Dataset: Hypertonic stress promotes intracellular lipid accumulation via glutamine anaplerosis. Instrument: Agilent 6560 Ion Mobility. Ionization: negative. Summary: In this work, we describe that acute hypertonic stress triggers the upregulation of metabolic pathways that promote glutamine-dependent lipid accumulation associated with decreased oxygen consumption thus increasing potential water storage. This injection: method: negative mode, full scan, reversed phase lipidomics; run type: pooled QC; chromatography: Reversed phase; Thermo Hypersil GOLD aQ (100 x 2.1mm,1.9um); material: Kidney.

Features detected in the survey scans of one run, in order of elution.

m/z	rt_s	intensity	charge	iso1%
293.0011	599	8.6e3	-	-
158.9767	599	7.9e3	-	-
820.5682	600	1.5e4	1	55
325.0038	600	1.1e4	-	-
369.0067	602	1.2e4	-	-
501.0206	605	1.1e4	-	-
818.5513	605	9.4e3	1	53
717.5134	606	1.5e4	1	46
276.9930	606	1.2e4	-	-
244.9945	606	9.5e3	-	-
243.0039	606	7.6e3	-	-
846.5840	607	1.7e4	1	51
336.9997	607	1.1e4	-	-
303.0034	607	1.1e4	-	-
817.5015	608	1.7e4	1	58
455.0151	608	1.4e4	-	-
371.0097	608	1.2e4	-	-
271.0025	608	9.3e3	-	-
232.9846	608	9.1e3	-	-
844.5705	608	8.9e3	-	-
254.9936	608	1.2e4	-	-
242.9878	608	1.2e4	-	-
315.0063	608	1.0e4	-	-
304.9956	609	1.0e4	-	-
222.9984	609	8.4e3	-	-
220.9848	610	9.1e3	-	-
337.0269	610	8.4e3	-	-
255.0054	611	9.2e3	-	-
754.5023	611	8.2e3	-	-
479.0201	613	1.1e4	-	-
720.4796	613	9.6e3	-	-
867.5173	613	8.3e3	1	71
774.5283	613	7.7e3	-	-
879.5018	614	1.1e4	-	-
347.0074	614	1.0e4	-	-
767.4864	614	9.8e3	-	-
369.0020	615	1.3e4	-	-
254.9875	615	1.2e4	-	-
311.2951	616	2.3e4	-	-
309.0003	616	1.7e4	-	-
780.5170	616	9.8e3	1	61
349.0083	617	1.2e4	-	-
493.0209	618	1.1e4	-	-
295.0015	618	1.1e4	-	-
292.9967	618	8.9e3	-	-
1191.7687	619	1.6e4	1	86
465.0173	619	1.4e4	-	-
252.9907	619	8.3e3	-	-
915.5971	620	2.0e4	1	60
467.0156	620	1.2e4	-	-
296.9984	620	1.1e4	-	-
843.5182	620	1.1e4	-	-
337.0072	620	1.1e4	-	-
327.0021	620	9.8e3	-	-
267.0060	620	9.0e3	-	-
260.9953	620	7.9e3	-	-
369.0069	621	1.2e4	-	-
336.9990	621	1.2e4	-	-
325.0016	621	1.2e4	-	-
327.0042	621	9.5e3	-	-
538.4915	622	9.4e3	-	-
279.0031	622	8.6e3	-	-
323.0094	624	1.8e4	-	-
523.0207	624	9.8e3	-	-
731.0396	624	8.5e3	-	-
357.0043	625	1.4e4	-	-
338.3138	625	8.5e3	-	-
283.0024	626	1.2e4	-	-
403.0119	626	1.2e4	-	-
397.0125	626	1.1e4	-	-
621.0321	626	1.0e4	-	-
263.0024	626	1.0e4	-	-
343.0079	626	9.2e3	-	-
198.9999	626	9.1e3	-	-
218.9877	626	8.8e3	-	-
311.0053	626	8.8e3	-	-
391.0063	627	1.5e4	-	-
276.9962	627	1.3e4	-	-
521.4925	627	1.0e4	-	-
255.0047	627	9.0e3	-	-
873.0514	627	8.3e3	-	-
264.9913	628	1.3e4	-	-
473.0149	628	1.2e4	-	-
419.0133	628	1.2e4	-	-
439.0135	628	1.1e4	-	-
257.0031	628	1.1e4	-	-
375.0063	628	1.1e4	-	-
186.9991	628	9.5e3	-	-
471.0161	629	1.1e4	-	-
244.9971	629	1.0e4	-	-
798.5264	629	9.9e3	-	-
720.4801	630	2.3e4	1	48
367.0087	630	1.2e4	-	-
395.0112	630	1.2e4	-	-
219.0040	630	9.8e3	-	-
755.0416	630	9.7e3	-	-
251.0022	630	9.1e3	-	-
805.4878	630	8.9e3	-	-
235.0001	630	8.9e3	-	-
363.3263	631	1.3e4	-	-
254.9874	631	1.2e4	-	-
527.0230	631	1.2e4	-	-
762.5083	631	8.1e3	-	-
856.5051	632	1.7e4	-	-
180.9904	632	1.2e4	-	-
305.0069	632	1.2e4	-	-
266.9983	632	1.0e4	-	-
285.0149	632	8.2e3	-	-
238.9944	632	8.0e3	-	-
919.5530	632	7.8e3	-	-
247.0002	633	1.2e4	-	-
537.0217	633	1.2e4	-	-
601.0286	633	1.1e4	-	-
271.0040	633	9.5e3	-	-
433.0135	634	1.4e4	-	-
212.9975	634	9.5e3	-	-
206.9880	634	7.6e3	-	-
218.9968	634	7.6e3	-	-
341.0047	636	1.8e4	-	-
241.0072	636	1.4e4	-	-
192.9906	636	1.3e4	-	-
678.4707	636	1.1e4	-	-
343.0052	636	1.0e4	-	-
738.5063	638	1.0e4	-	-
734.4792	639	1.5e4	1	41
303.0042	639	9.4e3	-	-
219.0031	639	8.9e3	-	-
443.0159	640	1.1e4	-	-
265.0091	640	8.2e3	-	-
451.0162	641	1.2e4	-	-
441.0083	641	1.1e4	-	-
650.4033	642	1.3e4	-	-
680.4134	643	9.8e3	-	-
439.0181	643	8.9e3	-	-
822.5815	643	7.6e3	-	-
375.0049	644	1.2e4	-	-
845.5850	644	1.1e4	1	70
224.9981	644	1.1e4	-	-
260.9994	644	8.4e3	-	-
259.0008	645	1.8e4	-	-
349.0058	645	1.1e4	-	-
427.0150	645	1.1e4	-	-
264.9957	645	1.1e4	-	-
747.0417	645	9.8e3	-	-
477.0192	646	1.2e4	-	-
597.0278	646	1.1e4	-	-
329.0039	646	1.1e4	-	-
429.0149	646	1.0e4	-	-
459.0173	646	1.0e4	-	-
723.0387	646	9.9e3	-	-
292.9999	646	9.5e3	-	-
859.0502	646	8.1e3	-	-
355.0128	647	1.6e4	-	-
401.0093	647	1.5e4	-	-
333.0091	647	1.2e4	-	-
447.0183	647	1.2e4	-	-
764.5223	647	8.6e3	-	-
299.0005	648	1.5e4	-	-
289.0072	648	1.4e4	-	-
431.0131	648	1.3e4	-	-
417.0122	648	1.2e4	-	-
413.0121	648	1.2e4	-	-
551.0252	648	1.2e4	-	-
335.0057	648	1.2e4	-	-
321.0076	648	1.1e4	-	-
361.0089	648	1.1e4	-	-
379.0092	648	1.1e4	-	-
475.0187	648	1.1e4	-	-
411.0129	648	1.1e4	-	-
665.0348	648	1.0e4	-	-
533.0258	648	1.0e4	-	-
244.9947	648	1.0e4	-	-
218.9969	648	8.6e3	-	-
897.0563	648	7.6e3	-	-
291.0057	649	2.0e4	-	-
317.0041	649	1.3e4	-	-
273.0088	649	1.2e4	-	-
561.0269	649	1.1e4	-	-
559.0256	649	1.1e4	-	-
377.0084	649	1.0e4	-	-
649.0320	649	9.4e3	-	-
270.9997	649	9.0e3	-	-
883.5238	649	8.7e3	-	-
353.0078	650	1.3e4	-	-
421.0127	650	1.2e4	-	-
162.9825	650	1.1e4	-	-
365.0122	650	1.1e4	-	-
255.0041	650	8.2e3	-	-
933.0566	650	7.6e3	-	-
473.0102	651	1.2e4	-	-
274.9983	651	1.1e4	-	-
629.0303	651	1.1e4	-	-
303.0021	651	1.0e4	-	-
709.0375	651	9.7e3	-	-
337.0266	651	9.6e3	-	-
228.9909	651	9.1e3	-	-
351.0070	652	1.7e4	-	-
239.0588	652	1.3e4	-	-
547.0235	652	1.3e4	-	-
385.0106	652	1.2e4	-	-
389.0093	652	1.2e4	-	-
305.0079	652	1.1e4	-	-
543.0256	652	1.1e4	-	-
209.0030	652	1.1e4	-	-
457.0163	652	1.1e4	-	-
493.0219	652	1.0e4	-	-
898.5597	653	1.5e4	1	62
369.0329	653	8.7e3	-	-
226.9964	654	1.5e4	-	-
365.0105	654	1.2e4	-	-
449.0154	654	1.2e4	-	-
393.0096	654	1.1e4	-	-
295.0005	654	9.7e3	-	-
731.0397	654	9.1e3	-	-
279.0022	654	9.0e3	-	-
219.0037	654	8.1e3	-	-
666.5092	654	8.0e3	-	-
754.5020	655	1.5e4	1	51
281.0000	655	1.4e4	-	-
397.0124	655	1.3e4	-	-
519.0224	655	1.3e4	-	-
409.0100	655	9.7e3	-	-
194.9893	656	1.6e4	-	-
307.0030	656	1.5e4	-	-
357.0040	656	1.3e4	-	-
242.9896	656	1.3e4	-	-
453.0145	656	1.2e4	-	-
315.0072	656	1.1e4	-	-
303.0044	656	1.0e4	-	-
425.0120	656	1.0e4	-	-
218.9876	656	9.9e3	-	-
865.0514	656	8.4e3	-	-
319.0025	657	1.6e4	-	-
1173.7582	657	1.5e4	1	74
285.0000	657	1.2e4	-	-
927.5361	657	1.2e4	-	-
589.0294	657	1.0e4	-	-
615.0296	657	1.0e4	-	-
841.0486	657	9.1e3	-	-
399.0117	658	1.4e4	-	-
369.0031	658	1.4e4	-	-
515.0205	658	1.3e4	-	-
503.0188	658	1.1e4	-	-
337.0079	658	1.1e4	-	-
571.0262	658	1.0e4	-	-
765.0431	658	9.7e3	-	-
717.0398	658	9.5e3	-	-
650.4031	659	1.8e4	1	40
680.4139	659	1.5e4	-	-
339.0067	659	1.4e4	-	-
353.0072	659	1.2e4	-	-
545.0235	659	1.1e4	-	-
501.0214	659	1.1e4	-	-
345.0076	659	1.1e4	-	-
575.0278	659	1.0e4	-	-
327.0020	659	1.0e4	-	-
679.0350	659	1.0e4	2	81
811.0479	659	9.2e3	-	-
780.5159	659	7.9e3	-	-
373.0096	660	1.6e4	-	-
383.0116	660	1.4e4	-	-
363.0085	660	1.3e4	-	-
395.0102	660	1.2e4	-	-
257.0032	660	1.2e4	-	-
445.0156	660	1.2e4	-	-
715.0389	660	1.1e4	-	-
329.0055	660	1.1e4	-	-
267.0006	660	1.0e4	-	-
230.9959	660	1.0e4	-	-
797.0458	660	9.7e3	-	-
810.5157	660	8.8e3	-	-
251.0026	660	8.5e3	-	-
437.0170	661	1.4e4	-	-
381.0090	661	1.3e4	-	-
555.0235	661	1.2e4	-	-
481.0171	661	1.2e4	-	-
533.0227	661	1.1e4	-	-
643.0324	661	1.1e4	-	-
273.0083	661	1.0e4	-	-
711.0375	661	1.0e4	-	-
393.0126	661	1.0e4	-	-
763.0424	661	9.5e3	-	-
210.9996	661	7.8e3	-	-
254.9878	662	1.3e4	-	-
619.0293	662	1.2e4	-	-
583.0279	662	1.1e4	-	-
661.0337	662	1.1e4	-	-
461.0181	662	1.1e4	-	-
577.0280	662	1.1e4	-	-
557.0274	662	1.0e4	-	-
819.0467	662	9.4e3	-	-
473.0144	663	1.2e4	-	-
407.0101	663	1.1e4	-	-
843.0499	663	8.7e3	-	-
779.0442	664	9.9e3	-	-
963.0598	664	7.7e3	-	-
935.0570	665	8.1e3	-	-
511.4339	667	1.2e4	-	-
139.0068	668	2.2e4	-	-
538.3946	668	2.1e4	-	-
565.5184	668	2.1e4	-	-
495.4409	668	1.6e4	-	-
665.6033	668	1.5e4	-	-
639.5562	668	1.5e4	-	-
579.5324	668	1.5e4	-	-
511.3982	668	1.4e4	-	-
523.4716	668	1.4e4	-	-
539.3946	668	1.4e4	-	-
453.3942	668	1.3e4	-	-
509.4192	668	1.2e4	-	-
525.4133	668	1.1e4	-	-
591.5323	668	1.1e4	-	-
610.3023	668	1.1e4	-	-
483.3667	668	1.0e4	-	-
509.4547	668	1.0e4	-	-
425.3612	668	9.7e3	-	-
508.4803	668	9.7e3	-	-
679.5848	669	2.4e4	1	51
864.5949	669	2.2e4	1	58
621.5445	669	2.1e4	1	48
581.5133	669	2.0e4	1	44
705.4696	669	2.0e4	-	-
735.6145	669	1.9e4	-	-
737.6198	669	1.8e4	-	-
185.0813	669	1.8e4	-	-
869.5173	669	1.7e4	-	-
780.5169	669	1.6e4	-	-
793.6573	669	1.6e4	1	65
806.5214	669	1.6e4	-	-
609.5002	669	1.6e4	-	-
507.2755	669	1.5e4	-	-
587.3119	669	1.5e4	-	-
551.4664	669	1.5e4	-	-
297.1525	669	1.5e4	-	-
692.4631	669	1.5e4	1	68
459.2534	669	1.4e4	-	-
779.6434	669	1.4e4	-	-
677.6025	669	1.3e4	-	-
313.2378	669	1.3e4	-	-
601.3162	669	1.3e4	-	-
475.2549	669	1.3e4	-	-
691.3633	669	1.3e4	-	-
543.2687	669	1.2e4	-	-
383.2787	669	1.2e4	-	-
461.2360	669	1.2e4	-	-
573.2950	669	1.2e4	-	-
749.3905	669	1.2e4	-	-
467.3727	669	1.2e4	-	-
675.3519	669	1.2e4	-	-
733.3838	669	1.2e4	-	-
357.1891	669	1.2e4	-	-
614.3127	669	1.1e4	-	-
589.3562	669	1.1e4	-	-
711.5944	669	1.1e4	-	-
649.5384	669	1.1e4	-	-
315.1440	669	1.1e4	-	-
467.4090	669	1.1e4	-	-
609.3349	669	1.1e4	-	-
369.2635	669	1.0e4	-	-
695.3727	669	1.0e4	-	-
556.2686	669	1.0e4	-	-
697.3761	669	1.0e4	-	-
688.3440	669	1.0e4	-	-
805.6490	669	1.0e4	-	-
611.3243	669	1.0e4	-	-
594.5165	669	1.0e4	-	-
627.3307	669	1.0e4	-	-
567.4963	669	9.9e3	-	-
608.2901	669	9.8e3	-	-
441.3200	669	9.4e3	-	-
399.2739	669	9.2e3	-	-
155.0711	670	2.1e4	-	-
145.0503	670	2.1e4	-	-
813.4806	670	2.0e4	-	-
717.4705	670	2.0e4	-	-
808.5440	670	2.0e4	-	-
489.2706	670	2.0e4	-	-
807.5228	670	1.8e4	-	-
111.0449	670	1.8e4	-	-
841.5203	670	1.8e4	-	-
793.4816	670	1.8e4	-	-
613.3194	670	1.7e4	-	-
491.2775	670	1.6e4	-	-
747.3846	670	1.6e4	-	-
677.5687	670	1.6e4	-	-
505.2625	670	1.5e4	-	-
265.1474	670	1.5e4	-	-
139.0762	670	1.5e4	-	-
563.3057	670	1.5e4	-	-
581.3125	670	1.5e4	-	-
823.6614	670	1.5e4	-	-
403.1962	670	1.4e4	-	-
577.5167	670	1.4e4	-	-
792.5530	670	1.4e4	-	-
415.2320	670	1.4e4	-	-
809.6641	670	1.4e4	1	72
735.6440	670	1.3e4	-	-
259.1180	670	1.3e4	-	-
585.3049	670	1.3e4	-	-
373.1855	670	1.3e4	-	-
